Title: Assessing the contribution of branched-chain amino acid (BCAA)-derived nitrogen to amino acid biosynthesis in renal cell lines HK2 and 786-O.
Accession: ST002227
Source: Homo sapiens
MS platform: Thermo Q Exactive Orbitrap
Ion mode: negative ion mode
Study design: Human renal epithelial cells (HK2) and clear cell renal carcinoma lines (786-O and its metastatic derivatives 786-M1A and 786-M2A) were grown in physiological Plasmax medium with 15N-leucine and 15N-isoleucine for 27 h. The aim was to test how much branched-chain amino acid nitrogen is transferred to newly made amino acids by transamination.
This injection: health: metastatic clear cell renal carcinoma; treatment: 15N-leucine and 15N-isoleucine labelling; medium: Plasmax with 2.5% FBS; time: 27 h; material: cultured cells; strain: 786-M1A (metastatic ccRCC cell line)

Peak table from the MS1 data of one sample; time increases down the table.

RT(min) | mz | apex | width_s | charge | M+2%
6.59 | 306.076 | 1.5e5 | 14 | - | -
6.59 | 439.875 | 1.3e5 | 20 | - | -
6.59 | 162.842 | 1.2e5 | 20 | - | -
6.59 | 262.783 | 1.1e5 | 16 | - | -
6.59 | 474.841 | 1.1e5 | 11 | - | -
6.59 | 205.074 | 1.1e5 | 15 | - | -
6.59 | 136.877 | 8.5e4 | 14 | - | -
6.59 | 138.875 | 7.8e4 | 14 | - | -
6.59 | 517.851 | 6.8e4 | 10 | - | -
6.59 | 155.946 | 6.5e4 | 11 | - | -
6.59 | 483.881 | 6.3e4 | 10 | - | -
6.59 | 622.822 | 6.2e4 | 10 | - | -
6.59 | 264.780 | 6.2e4 | 16 | - | -
6.59 | 457.885 | 5.5e4 | 9 | - | -
6.59 | 134.883 | 4.9e4 | 14 | - | -
6.61 | 152.883 | 4.1e5 | 31 | - | -
6.61 | 132.946 | 3.9e5 | 23 | - | -
6.61 | 150.886 | 3.3e5 | 35 | - | -
6.61 | 380.905 | 3.1e5 | 21 | 1 | 8
6.61 | 208.845 | 1.7e5 | 35 | - | -
6.61 | 239.003 | 1.7e5 | 34 | - | -
6.61 | 154.880 | 1.6e5 | 26 | - | -
6.61 | 98.974 | 1.4e5 | 33 | - | -
6.61 | 212.839 | 1.3e5 | 24 | - | -
6.61 | 134.943 | 1.2e5 | 20 | - | -
6.61 | 458.882 | 8.7e4 | 13 | - | -
6.61 | 204.825 | 7.7e4 | 28 | - | -
6.61 | 260.786 | 7.0e4 | 11 | - | -
6.61 | 393.882 | 4.8e4 | 9 | - | -
6.63 | 128.892 | 5.6e5 | 21 | 1 | 104
6.63 | 132.886 | 2.5e5 | 14 | - | -
6.63 | 236.927 | 2.0e5 | 44 | - | -
6.63 | 292.891 | 1.2e5 | 46 | - | -
6.63 | 358.912 | 8.3e4 | 39 | - | -
6.63 | 78.959 | 7.3e4 | 24 | - | -
6.63 | 435.892 | 6.0e4 | 30 | - | -
6.65 | 144.869 | 4.8e5 | 24 | - | -
6.65 | 146.866 | 4.3e5 | 38 | - | -
6.65 | 251.944 | 2.9e5 | 43 | - | -
6.65 | 315.904 | 2.2e5 | 45 | - | -
6.65 | 356.915 | 1.9e5 | 40 | - | -
6.65 | 148.863 | 1.7e5 | 36 | - | -
6.65 | 96.977 | 1.6e5 | 24 | - | -
6.65 | 436.889 | 7.7e4 | 29 | - | -
6.65 | 306.012 | 5.9e4 | 29 | - | -
6.65 | 301.931 | 5.9e4 | 30 | - | -
6.67 | 197.957 | 4.1e5 | 41 | - | -
6.67 | 126.903 | 1.3e5 | 49 | - | -
6.67 | 216.964 | 9.4e4 | 33 | - | -
6.67 | 235.930 | 8.5e4 | 26 | - | -
6.67 | 484.878 | 7.6e4 | 18 | - | -
6.67 | 361.973 | 4.9e4 | 35 | - | -
6.70 | 129.092 | 3.9e5 | 10 | - | -
6.70 | 363.971 | 5.0e4 | 21 | - | -
6.72 | 233.934 | 1.3e5 | 46 | - | -
6.72 | 316.901 | 1.1e5 | 38 | - | -
6.72 | 110.899 | 7.9e4 | 36 | - | -
6.72 | 370.868 | 7.5e4 | 36 | - | -
6.72 | 304.015 | 7.1e4 | 41 | - | -
6.72 | 357.915 | 5.8e4 | 34 | - | -
6.72 | 510.874 | 5.4e4 | 19 | - | -
6.72 | 202.828 | 5.2e4 | 19 | - | -
6.74 | 254.938 | 4.7e5 | 41 | - | -
6.74 | 253.941 | 2.2e5 | 41 | - | -
6.74 | 406.901 | 1.6e5 | 41 | 1 | -
6.74 | 212.883 | 4.9e4 | 14 | - | -
6.76 | 248.053 | 3.3e5 | 58 | - | -
6.76 | 257.924 | 2.7e5 | 38 | - | -
6.76 | 260.917 | 1.0e5 | 39 | - | -
6.76 | 355.918 | 9.0e4 | 41 | - | -
6.76 | 247.060 | 8.2e4 | 48 | - | -
6.76 | 242.960 | 7.2e4 | 13 | - | -
6.76 | 278.937 | 6.9e4 | 28 | - | -
6.78 | 87.045 | 7.6e5 | 11 | - | -
6.78 | 199.953 | 1.8e5 | 41 | - | -
6.78 | 320.006 | 7.0e4 | 19 | - | -
6.80 | 329.922 | 7.0e5 | 43 | - | -
6.80 | 275.934 | 2.3e5 | 35 | - | -
6.80 | 434.892 | 1.6e5 | 34 | - | -
6.80 | 334.912 | 1.2e5 | 39 | - | -
6.80 | 318.009 | 8.9e4 | 30 | - | -
6.80 | 76.970 | 8.7e4 | 9 | - | -
6.80 | 433.895 | 6.8e4 | 36 | - | -
6.82 | 96.966 | 1.2e5 | 15 | - | -
6.82 | 264.160 | 5.3e4 | 5 | - | -
6.84 | 276.931 | 7.0e5 | 39 | - | -
6.84 | 283.029 | 6.8e5 | 31 | - | -
6.84 | 245.042 | 2.3e5 | 39 | - | -
6.84 | 333.915 | 2.2e5 | 41 | - | -
6.84 | 259.920 | 1.7e5 | 39 | 1 | -
6.84 | 277.930 | 1.4e5 | 38 | - | -
6.84 | 302.927 | 1.1e5 | 38 | - | -
6.84 | 278.928 | 1.0e5 | 26 | - | -
6.84 | 178.054 | 9.4e4 | 43 | - | -
6.86 | 282.033 | 1.8e5 | 35 | - | -
6.86 | 321.003 | 1.3e5 | 33 | - | -
6.88 | 246.056 | 9.3e5 | 65 | - | -
6.88 | 132.886 | 1.6e5 | 14 | - | -
6.90 | 319.006 | 3.7e5 | 33 | - | -
6.90 | 96.977 | 1.1e5 | 21 | - | -
6.90 | 247.040 | 1.1e5 | 23 | - | -
6.93 | 96.973 | 1.4e5 | 24 | - | -
6.93 | 93.019 | 5.3e4 | 14 | - | -
6.95 | 96.960 | 1.1e5 | 9 | - | -
6.95 | 255.938 | 4.8e4 | 36 | - | -
6.97 | 144.869 | 3.7e5 | 14 | - | -
6.97 | 87.008 | 2.3e5 | 25 | - | -
6.97 | 286.879 | 6.4e4 | 29 | - | -
6.97 | 92.925 | 5.4e4 | 16 | - | -
6.99 | 87.972 | 8.7e4 | 16 | - | -
7.01 | 128.900 | 1.1e5 | 48 | - | -
7.01 | 239.128 | 7.8e4 | 18 | - | -
7.01 | 152.886 | 5.4e4 | 40 | - | -
7.01 | 123.949 | 5.2e4 | 14 | - | -
7.01 | 127.015 | 4.9e4 | 18 | - | -
7.01 | 144.991 | 4.9e4 | 15 | - | -
7.03 | 96.974 | 6.2e4 | 9 | - | -
7.03 | 328.924 | 5.4e4 | 18 | - | -
7.03 | 303.979 | 5.2e4 | 10 | - | -
7.05 | 142.972 | 2.0e5 | 23 | - | -
7.05 | 195.975 | 1.6e5 | 25 | - | -
7.05 | 150.889 | 1.5e5 | 67 | - | -
7.05 | 108.902 | 1.2e5 | 48 | - | -
7.05 | 348.887 | 9.2e4 | 30 | - | -
7.05 | 197.972 | 7.3e4 | 20 | - | -
7.05 | 89.969 | 6.9e4 | 16 | - | -
7.05 | 301.982 | 6.6e4 | 12 | - | -
7.05 | 248.979 | 5.9e4 | 14 | - | -
7.07 | 116.035 | 1.7e5 | 37 | - | -
7.07 | 140.975 | 1.7e5 | 24 | - | -
7.07 | 98.974 | 1.4e5 | 4 | - | -
7.07 | 193.978 | 1.2e5 | 21 | - | -
7.07 | 102.019 | 8.9e4 | 24 | - | -
7.07 | 118.899 | 8.7e4 | 33 | - | -
7.07 | 112.999 | 6.9e4 | 25 | - | -
7.07 | 98.969 | 5.1e4 | 21 | - | -
7.09 | 112.985 | 3.3e5 | 33 | - | -
7.09 | 346.890 | 1.6e5 | 38 | - | -
7.09 | 99.970 | 9.6e4 | 60 | - | -
7.09 | 144.969 | 5.8e4 | 23 | - | -
7.09 | 99.008 | 5.2e4 | 27 | - | -
7.11 | 183.082 | 3.3e5 | 36 | - | -
7.11 | 88.004 | 2.3e5 | 23 | - | -
7.11 | 200.950 | 1.3e5 | 40 | - | -
7.11 | 204.040 | 8.2e4 | 16 | - | -
7.11 | 173.081 | 6.9e4 | 21 | - | -
7.11 | 217.036 | 5.3e4 | 35 | - | -
7.13 | 117.019 | 5.9e5 | 24 | - | -
7.13 | 216.043 | 3.9e5 | 9 | 1 | 40
7.13 | 232.051 | 2.9e5 | 11 | - | -
7.13 | 234.048 | 1.8e5 | 14 | - | -
7.13 | 130.050 | 1.8e5 | 38 | - | -
7.13 | 132.886 | 1.7e5 | 11 | - | -
7.13 | 142.050 | 1.4e5 | 40 | - | -
7.13 | 100.971 | 6.7e4 | 20 | - | -
7.13 | 163.039 | 5.2e4 | 25 | - | -
7.15 | 154.947 | 4.8e5 | 13 | - | -
7.15 | 392.022 | 3.9e5 | 6 | 1 | -
7.15 | 390.029 | 3.5e5 | 8 | - | -
7.15 | 234.921 | 2.8e5 | 9 | - | -
7.15 | 254.032 | 2.7e5 | 14 | - | -
7.15 | 256.030 | 2.6e5 | 9 | - | -
7.15 | 313.048 | 2.6e5 | 6 | - | -
7.15 | 129.055 | 2.4e5 | 302 | - | -
7.15 | 371.946 | 1.8e5 | 11 | - | -
7.15 | 131.035 | 1.8e5 | 24 | - | -
7.15 | 487.013 | 1.7e5 | 5 | - | -
7.15 | 347.007 | 1.4e5 | 8 | - | -
7.15 | 145.050 | 1.2e5 | 20 | - | -
7.15 | 168.077 | 1.2e5 | 5 | - | -
7.15 | 395.152 | 1.1e5 | 7 | - | -
7.15 | 546.979 | 1.0e5 | 6 | - | -
7.15 | 205.074 | 9.2e4 | 6 | - | -
7.15 | 136.877 | 8.8e4 | 4 | - | -
7.15 | 183.015 | 8.7e4 | 6 | - | -
7.15 | 365.045 | 8.5e4 | 5 | - | -
7.15 | 431.902 | 8.5e4 | 9 | - | -
7.15 | 138.875 | 8.2e4 | 6 | - | -
7.15 | 290.060 | 7.8e4 | 11 | - | -
7.15 | 114.031 | 7.4e4 | 6 | - | -
7.15 | 376.117 | 7.3e4 | 8 | - | -
7.15 | 444.863 | 6.9e4 | 6 | - | -
7.15 | 348.875 | 6.7e4 | 15 | - | -
7.17 | 469.002 | 7.3e5 | 6 | 1 | -
7.17 | 364.888 | 6.0e5 | 8 | 1 | 41
7.17 | 233.923 | 3.8e5 | 14 | - | -
7.17 | 269.058 | 3.2e5 | 6 | - | -
7.17 | 345.010 | 3.1e5 | 11 | - | -
7.17 | 361.006 | 2.7e5 | 8 | - | -
7.17 | 290.905 | 2.0e5 | 8 | - | -
7.17 | 193.013 | 1.9e5 | 6 | - | -
7.17 | 238.024 | 1.4e5 | 18 | - | -
7.17 | 369.949 | 1.4e5 | 10 | - | -
7.17 | 346.878 | 1.4e5 | 9 | - | -
7.17 | 119.947 | 1.3e5 | 5 | - | -
7.17 | 429.905 | 1.2e5 | 6 | - | -
7.17 | 468.005 | 1.2e5 | 10 | - | -
7.17 | 373.943 | 1.1e5 | 8 | - | -
7.17 | 347.035 | 1.1e5 | 5 | - | -
7.17 | 393.155 | 1.0e5 | 10 | - | -
